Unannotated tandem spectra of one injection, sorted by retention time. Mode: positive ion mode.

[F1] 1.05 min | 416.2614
very strong (>50%): m/z 303.1777
strong (20-50%): m/z 285.1668, 321.1879, 304.1794
medium (5-20%): m/z 275.1819, 305.1765, 172.0826, 286.1660, 86.0958, 257.1716, 287.1638, 322.1913, 190.0939, 239.1612

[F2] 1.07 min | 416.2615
very strong (>50%): m/z 303.1776
strong (20-50%): m/z 285.1665, 304.1801, 321.1880
medium (5-20%): m/z 275.1832, 305.1760, 172.0823, 286.1672, 257.1710, 86.0956, 322.1893, 287.1652, 190.0930, 276.1845

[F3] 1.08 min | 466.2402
very strong (>50%): m/z 353.1568, 335.1457, 303.1777
strong (20-50%): m/z 152.0578, 336.1379, 354.1571, 310.1505, 132.1022, 97.0278, 136.0754, 86.0949
medium (5-20%): m/z 172.0815, 355.1537, 292.1408

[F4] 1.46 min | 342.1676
very strong (>50%): m/z 137.0459
strong (20-50%): m/z 227.1030, 199.1082, 181.0969
medium (5-20%): m/z 110.0712, 116.0710, 138.0460, 152.0574, 84.0432, 208.1095
weak (<5%): m/z 159.0726, 213.1232, 91.0524, 136.0600

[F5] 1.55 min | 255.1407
very strong (>50%): m/z 137.0459
strong (20-50%): m/z 195.1130, 124.0863
medium (5-20%): m/z 170.0926, 110.0714, 167.1177, 138.0475, 125.0709, 229.0434
weak (<5%): m/z 196.1151, 194.1270, 110.0343, 125.0905, 136.0728

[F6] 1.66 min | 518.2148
very strong (>50%): m/z 371.1462, 353.1344
strong (20-50%): m/z 166.0861, 120.0801, 372.1469, 369.1136, 335.1219
medium (5-20%): m/z 242.0883, 354.1343, 373.1433, 240.0546, 206.0683, 389.1530, 325.1419

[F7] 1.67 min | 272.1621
very strong (>50%): m/z 136.0613
strong (20-50%): m/z 112.0505
medium (5-20%): m/z 127.0870, 215.1381, 120.0817, 119.0373, 137.0656, 155.0800
weak (<5%): m/z 128.0902, 95.0232, 128.0691, 85.0276, 188.0501, 116.0693

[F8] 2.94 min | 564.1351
very strong (>50%): m/z 136.0616
strong (20-50%): m/z 332.0768, 112.0503
medium (5-20%): m/z 216.0885, 137.0634
weak (<5%): m/z 81.0313, 333.0816

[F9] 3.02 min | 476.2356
very strong (>50%): m/z 200.1402
strong (20-50%): m/z 136.0625, 86.0973, 155.1178, 231.0988
medium (5-20%): m/z 228.1338, 201.1424, 141.1022, 201.1239, 183.1123, 213.0890, 185.1656, 211.1069, 189.0887

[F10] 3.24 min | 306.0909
very strong (>50%): m/z 136.0617
medium (5-20%): m/z 188.0717, 146.0606, 137.0634
weak (<5%): m/z 135.0671, 97.0282, 136.9319, 287.9571, 110.0716, 261.9720, 189.0723, 152.0581, 180.0874, 119.0351

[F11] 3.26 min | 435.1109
very strong (>50%): m/z 136.0615
strong (20-50%): m/z 188.0711
medium (5-20%): m/z 116.0706, 146.0593, 229.1561, 137.0642, 205.0972, 216.0896, 189.0740, 81.0330
weak (<5%): m/z 86.0966, 127.0490, 159.0786, 144.0802

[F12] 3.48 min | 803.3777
very strong (>50%): m/z 803.3772
strong (20-50%): m/z 129.1022, 431.2150, 244.1303
medium (5-20%): m/z 226.1191, 213.0879, 326.1726, 698.3352, 585.2499, 373.1735, 355.1628, 670.3397, 699.3369, 432.2183

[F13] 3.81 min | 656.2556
very strong (>50%): m/z 173.0925
medium (5-20%): m/z 209.0602, 215.1393, 199.1088, 171.1129, 227.1034, 253.0824, 653.3553, 183.1478, 543.7119, 538.2856, 434.6713, 136.0746, 166.0872

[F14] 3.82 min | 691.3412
very strong (>50%): m/z 230.1143, 297.1564
strong (20-50%): m/z 214.1192, 186.1243, 288.1201, 444.2248
medium (5-20%): m/z 315.1671, 377.1829, 231.1173, 298.1586, 213.0875, 293.1137, 445.2282, 462.2336

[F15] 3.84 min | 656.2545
very strong (>50%): m/z 173.0927
strong (20-50%): m/z 215.1398
medium (5-20%): m/z 229.1565, 209.0596, 653.3493, 556.2982, 544.2185, 174.0962, 543.7178, 227.1046, 654.3489, 199.1101, 183.1481, 171.1113

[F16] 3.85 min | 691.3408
very strong (>50%): m/z 230.1144, 297.1567
strong (20-50%): m/z 214.1194, 444.2242, 186.1244
medium (5-20%): m/z 315.1682, 377.1829, 231.1166, 298.1587, 213.0871, 288.1197, 280.1299, 445.2250
weak (<5%): m/z 478.2285

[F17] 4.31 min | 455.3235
very strong (>50%): m/z 184.0737, 229.1568
medium (5-20%): m/z 86.0954, 185.0785, 110.0713, 199.1809, 124.9998, 230.1601
weak (<5%): m/z 159.0915, 453.2057, 120.0798, 169.1010, 84.0795, 304.1809

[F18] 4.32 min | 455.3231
very strong (>50%): m/z 184.0736, 229.1552
strong (20-50%): m/z 86.0956
medium (5-20%): m/z 230.1589, 199.1823, 185.0755, 136.0753, 124.9994
weak (<5%): m/z 110.0688, 183.1509, 251.1506, 255.1176, 87.0998, 116.0708

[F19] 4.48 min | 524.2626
very strong (>50%): m/z 184.0740
strong (20-50%): m/z 104.1066, 524.2627
medium (5-20%): m/z 506.2556, 137.0597
weak (<5%): m/z 86.0958, 185.0764, 124.9989, 249.1501, 323.1846, 507.2561, 258.1114, 229.1551, 120.0800

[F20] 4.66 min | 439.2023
very strong (>50%): m/z 296.1432
strong (20-50%): m/z 197.0759
medium (5-20%): m/z 297.1469, 437.2141, 110.0710, 116.0693, 198.0765, 298.1425
weak (<5%): m/z 120.0804, 86.0946

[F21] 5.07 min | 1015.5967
very strong (>50%): m/z 462.2681
strong (20-50%): m/z 480.2787, 463.2713, 498.2895
medium (5-20%): m/z 337.2538, 481.2814, 464.2775, 499.2927, 516.2991, 522.2861
weak (<5%): m/z 338.2579, 482.2849, 319.2440, 465.2866

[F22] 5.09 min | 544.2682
very strong (>50%): m/z 544.2678
strong (20-50%): m/z 541.2399
medium (5-20%): m/z 542.2402, 253.1961
weak (<5%): m/z 86.0942, 540.2383, 271.2096, 395.2936, 413.3177, 431.3188, 254.2012, 211.1485, 397.3113, 159.1132

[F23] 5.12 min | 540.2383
very strong (>50%): m/z 540.2363
medium (5-20%): m/z 148.0032, 484.2490
weak (<5%): m/z 502.2592, 520.2703, 162.1134, 413.2697, 441.2990, 459.3054, 538.2130, 486.2617, 159.1220, 460.3181, 179.1037

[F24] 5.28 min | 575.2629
very strong (>50%): m/z 575.2629
medium (5-20%): m/z 142.9387, 148.0041, 184.0742, 520.3079, 126.0214, 492.3391, 540.2744
weak (<5%): m/z 415.2636, 104.1053, 493.3462, 395.3028, 560.2972, 414.2746

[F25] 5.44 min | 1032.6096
very strong (>50%): m/z 464.2837
strong (20-50%): m/z 465.2869, 500.3044, 482.2940
medium (5-20%): m/z 501.3075, 466.2851, 483.2975
weak (<5%): m/z 952.6528, 399.3271, 417.3367, 953.6555, 339.2692, 502.3054, 484.2962

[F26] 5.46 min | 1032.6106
very strong (>50%): m/z 464.2837
strong (20-50%): m/z 465.2871, 500.3045, 482.2940
medium (5-20%): m/z 501.3074, 466.2851, 483.2972
weak (<5%): m/z 952.6536, 399.3270, 339.2691, 953.6570, 417.3376, 502.3057

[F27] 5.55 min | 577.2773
very strong (>50%): m/z 577.2782
medium (5-20%): m/z 184.0738, 544.3060, 142.9391, 148.0046
weak (<5%): m/z 545.3060, 538.2515, 104.1069, 526.2882, 539.2628, 562.3248, 126.0219, 173.9833

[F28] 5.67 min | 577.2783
very strong (>50%): m/z 148.0039, 577.2778, 526.2966
strong (20-50%): m/z 544.3066, 562.3174
medium (5-20%): m/z 527.2990, 142.9381, 545.3088, 504.3152, 575.2664
weak (<5%): m/z 457.3281, 563.3221, 524.2815, 542.2913

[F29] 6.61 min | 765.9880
very strong (>50%): m/z 518.3222, 459.2487
strong (20-50%): m/z 104.1065, 519.3251, 460.2527
medium (5-20%): m/z 146.9824, 461.2564, 313.2740
weak (<5%): m/z 520.3274, 86.0957, 184.0735

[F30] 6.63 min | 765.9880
very strong (>50%): m/z 459.2492, 518.3226
strong (20-50%): m/z 104.1066, 460.2526, 519.3256
medium (5-20%): m/z 184.0732, 146.9815, 496.3432, 313.2748
weak (<5%): m/z 461.2570, 530.3256, 520.3308, 471.2479, 105.1093

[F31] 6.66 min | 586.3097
very strong (>50%): m/z 459.2483, 518.3214
strong (20-50%): m/z 104.1067, 460.2530
medium (5-20%): m/z 146.9813, 519.3279, 457.2697, 313.2763, 437.2061, 184.0747
weak (<5%): m/z 516.3413, 86.0980, 461.2551, 438.2137

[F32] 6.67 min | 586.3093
very strong (>50%): m/z 459.2487
strong (20-50%): m/z 518.3231, 104.1063, 460.2528
medium (5-20%): m/z 146.9821, 313.2762, 457.2690, 519.3243, 437.2035, 184.0739
weak (<5%): m/z 86.0965, 458.2736, 516.3415, 415.2220

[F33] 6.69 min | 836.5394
very strong (>50%): m/z 518.3224, 459.2492
strong (20-50%): m/z 519.3265, 104.1066
medium (5-20%): m/z 460.2532
weak (<5%): m/z 516.3435, 520.3254, 517.3447, 457.2694

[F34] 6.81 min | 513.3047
very strong (>50%): m/z 513.3044
strong (20-50%): m/z 184.0736
medium (5-20%): m/z 104.1068, 457.2682, 459.2508, 327.2902
weak (<5%): m/z 185.0767, 146.9825, 457.2378, 124.9998, 313.2757, 445.2646, 86.0951, 186.0786

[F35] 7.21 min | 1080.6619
very strong (>50%): m/z 524.3715
strong (20-50%): m/z 525.3745
medium (5-20%): m/z 184.0738, 104.1065, 526.3784
weak (<5%): m/z 506.3611, 341.3063, 546.3541

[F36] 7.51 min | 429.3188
very strong (>50%): m/z 429.3197, 313.2757
strong (20-50%): m/z 195.0025
medium (5-20%): m/z 120.9662, 353.2698

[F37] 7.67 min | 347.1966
very strong (>50%): m/z 347.1965
weak (<5%): m/z 145.1015, 105.0670, 179.1441, 143.0833, 93.0700

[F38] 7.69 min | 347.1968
very strong (>50%): m/z 347.1961
medium (5-20%): m/z 147.1157
weak (<5%): m/z 133.1020

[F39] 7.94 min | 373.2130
very strong (>50%): m/z 373.2118
medium (5-20%): m/z 179.1406, 123.0796, 143.0885

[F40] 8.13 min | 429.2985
very strong (>50%): m/z 429.2975
medium (5-20%): m/z 301.1428, 427.2432, 120.0810, 166.0863, 189.0198, 315.1285, 427.3058
weak (<5%): m/z 171.0061, 127.1108

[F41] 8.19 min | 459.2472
very strong (>50%): m/z 457.3506
medium (5-20%): m/z 339.2892, 459.2477, 341.3069, 195.0049, 340.2944, 120.9671
weak (<5%): m/z 457.2297, 441.2416

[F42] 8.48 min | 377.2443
very strong (>50%): m/z 377.2429
medium (5-20%): m/z 332.3330, 360.3255
weak (<5%): m/z 109.1019

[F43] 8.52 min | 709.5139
very strong (>50%): m/z 377.2433
strong (20-50%): m/z 378.2474
medium (5-20%): m/z 365.3033
weak (<5%): m/z 366.3069, 381.2976, 379.2505, 379.2819

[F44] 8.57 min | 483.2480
very strong (>50%): m/z 465.2351
strong (20-50%): m/z 483.2443, 124.9370
medium (5-20%): m/z 481.3645, 466.2396, 142.9458, 184.0731, 104.1055, 463.2189, 481.2449
weak (<5%): m/z 481.2897, 81.0703, 155.0109, 125.0010

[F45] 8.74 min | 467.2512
very strong (>50%): m/z 449.2422
strong (20-50%): m/z 124.9368, 467.2505, 450.2395
medium (5-20%): m/z 155.0121, 182.9790, 368.3277, 367.3234, 141.9410, 451.2572, 184.8891, 142.9480

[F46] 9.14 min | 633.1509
very strong (>50%): m/z 633.1503
weak (<5%): m/z 145.0505, 223.0604, 357.0688, 356.0789, 184.8896, 301.0537, 355.0636, 248.8604

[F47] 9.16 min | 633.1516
very strong (>50%): m/z 633.1494
weak (<5%): m/z 357.0687, 301.0593, 224.0669, 461.2671, 97.0269, 184.8914, 355.0678, 358.0634

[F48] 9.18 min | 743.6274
very strong (>50%): m/z 743.6302
strong (20-50%): m/z 380.3178
medium (5-20%): m/z 740.6272, 184.0742, 439.3945, 741.6206, 381.3207, 116.0703
weak (<5%): m/z 440.3922, 336.3257, 382.3229, 600.5103, 739.6324, 741.5369

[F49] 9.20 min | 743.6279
very strong (>50%): m/z 743.6271, 380.3182
medium (5-20%): m/z 741.6119, 184.0749, 740.6275, 381.3221, 439.3903
weak (<5%): m/z 739.6265, 116.0702, 440.3914, 265.2546, 382.3161, 599.5054, 664.4351

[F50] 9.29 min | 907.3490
very strong (>50%): m/z 907.3499
weak (<5%): m/z 738.5480, 515.1895, 739.5582

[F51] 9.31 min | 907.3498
very strong (>50%): m/z 907.3501
medium (5-20%): m/z 738.5488
weak (<5%): m/z 739.5538, 740.5649, 739.6251, 248.8579, 284.8104, 739.4858

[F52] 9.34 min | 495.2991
very strong (>50%): m/z 495.2994
medium (5-20%): m/z 184.0734
weak (<5%): m/z 104.1064, 184.8881, 284.8145, 125.0024, 493.2228, 313.2715

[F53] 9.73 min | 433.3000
very strong (>50%): m/z 229.0037, 179.0010, 213.0074, 194.9969, 197.0117, 247.0147
strong (20-50%): m/z 214.9879, 198.9940, 164.9860, 180.9810, 267.0918, 210.9937, 433.2968, 229.9999

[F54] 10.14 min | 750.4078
very strong (>50%): m/z 709.3807, 189.0910, 710.3839, 711.3821
strong (20-50%): m/z 712.3791
medium (5-20%): m/z 190.0961
weak (<5%): m/z 567.5582, 566.5499, 585.5651, 283.2826, 568.5605, 713.3889, 300.2887, 282.2789

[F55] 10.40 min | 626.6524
very strong (>50%): m/z 623.0330, 624.0328
strong (20-50%): m/z 190.9017
medium (5-20%): m/z 541.0120, 542.0153, 625.0377, 331.9569, 559.0236, 622.0305, 211.2050, 540.0004
weak (<5%): m/z 288.9949, 478.9995, 456.9931

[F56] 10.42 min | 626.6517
very strong (>50%): m/z 623.0316, 624.0356
strong (20-50%): m/z 190.9025
medium (5-20%): m/z 268.2266, 478.9929, 541.0034, 540.0014, 393.9712, 542.0132, 122.0257, 625.0372, 211.2078, 288.9986, 475.9918

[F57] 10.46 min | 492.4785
very strong (>50%): m/z 264.2680, 184.0730, 270.3198, 282.2856

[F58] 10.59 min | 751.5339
very strong (>50%): m/z 751.5356
medium (5-20%): m/z 495.2980, 190.9032, 749.5156, 189.0906, 80.9464, 709.3760, 497.3074, 496.2941, 244.0836, 524.3298
weak (<5%): m/z 523.3167

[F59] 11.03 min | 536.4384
very strong (>50%): m/z 264.2697
medium (5-20%): m/z 265.2739, 282.2812, 252.2688
weak (<5%): m/z 119.0850, 444.3796, 197.1349, 171.1167, 121.1010, 211.1502, 157.1015, 177.1644, 209.1316, 145.1025

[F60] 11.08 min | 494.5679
very strong (>50%): m/z 494.5687
strong (20-50%): m/z 90.9763, 158.9639
weak (<5%): m/z 190.9004, 270.3197

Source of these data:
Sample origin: Kyphosus hawaiiensis
Instrument: maXis
Preparation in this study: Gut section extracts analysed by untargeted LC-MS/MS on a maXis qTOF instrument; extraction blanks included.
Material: gut (foregut or midgut)
Setting: farmed
Treatment: Gracilaria diet
Dataset: Kyphosid gut samples from Kona monodiet trials Feb 2020
